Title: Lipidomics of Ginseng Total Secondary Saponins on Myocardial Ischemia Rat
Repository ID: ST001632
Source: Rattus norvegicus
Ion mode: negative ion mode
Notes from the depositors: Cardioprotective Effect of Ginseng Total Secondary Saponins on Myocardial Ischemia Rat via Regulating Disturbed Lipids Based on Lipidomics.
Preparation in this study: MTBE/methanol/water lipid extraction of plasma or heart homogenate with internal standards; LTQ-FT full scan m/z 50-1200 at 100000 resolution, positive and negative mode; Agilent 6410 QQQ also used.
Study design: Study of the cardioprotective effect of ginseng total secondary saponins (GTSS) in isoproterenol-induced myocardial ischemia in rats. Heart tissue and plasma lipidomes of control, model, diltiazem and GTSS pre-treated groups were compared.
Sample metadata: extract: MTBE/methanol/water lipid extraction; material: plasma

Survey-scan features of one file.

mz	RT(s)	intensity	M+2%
741.335	562	1.1e4	-
695.351	563	9.7e3	-
668.332	563	8.9e3	-
670.328	563	3.0e3	-
1147.754	564	6.3e3	-
649.384	564	6.2e3	-
568.353	565	3.7e3	-
552.368	568	1.1e4	23
473.283	568	8.4e3	-
622.371	568	4.4e3	-
818.593	568	3.8e3	-
620.356	568	2.5e3	-
620.394	570	8.9e3	-
636.350	570	4.4e3	-
791.492	570	2.0e3	-
466.331	571	3.5e3	-
582.367	571	3.1e3	-
960.597	572	4.0e3	-
464.315	573	1.2e4	-
864.615	573	9.1e3	-
599.369	573	4.4e3	-
596.394	573	4.2e3	-
572.350	573	2.2e3	-
678.459	573	2.0e3	-
473.313	573	2.0e3	-
650.366	574	1.4e4	-
712.337	574	2.1e3	-
628.413	576	1.4e3	-
906.625	577	2.9e3	-
641.379	579	8.2e3	-
631.474	580	1.3e4	-
760.419	580	6.1e3	-
614.359	580	5.3e3	-
569.357	580	2.0e3	-
629.456	581	1.5e4	-
936.598	581	2.8e3	-
950.612	581	2.3e3	-
692.430	581	2.3e3	-
541.335	581	1.9e3	-
776.414	584	4.2e3	-
950.677	584	3.4e3	-
611.363	585	2.4e3	-
844.609	586	6.9e3	-
610.420	586	3.4e3	-
939.643	586	2.7e3	-
610.401	586	1.5e3	-
606.415	587	7.4e3	-
627.409	587	5.1e3	-
966.664	587	3.0e3	-
730.372	588	7.3e3	-
747.362	588	4.0e3	-
609.489	590	2.4e3	-
646.410	590	2.0e3	-
610.348	590	1.8e3	-
540.332	591	5.4e3	-
774.399	592	3.5e3	-
463.290	594	6.5e3	-
691.443	594	3.4e3	-
610.347	594	1.6e3	-
477.305	595	3.6e3	-
712.398	598	2.9e3	-
748.374	599	7.9e3	-
727.303	599	5.9e3	-
758.403	599	5.0e3	-
613.384	600	3.6e3	-
664.381	602	9.8e3	-
610.419	602	9.1e2	-
706.392	603	1.2e4	-
610.349	603	1.1e3	-
628.375	604	2.6e3	-
904.576	604	1.7e3	-
791.491	605	1.7e3	-
690.397	607	3.6e3	-
568.354	607	1.9e3	-
792.408	609	9.1e3	-
809.398	609	3.4e3	-
588.331	609	1.4e3	-
511.474	610	8.8e3	-
600.391	610	2.8e3	-
601.280	611	8.6e3	-
669.267	611	5.3e3	-
511.310	611	4.9e3	-
814.465	611	3.2e3	-
645.368	611	3.0e3	-
939.643	611	2.6e3	-
610.421	611	1.6e3	-
931.618	612	8.6e3	-
550.283	612	4.6e3	-
1030.680	612	2.7e3	-
477.028	612	2.6e3	-
479.025	614	1.2e3	-
775.393	616	1.5e4	-
712.397	616	3.7e3	-
713.401	616	3.3e3	-
610.390	616	1.0e3	-
748.374	617	5.3e3	-
540.272	617	2.5e3	-
491.321	617	2.4e3	-
732.387	617	2.1e3	-
648.425	618	1.1e4	-
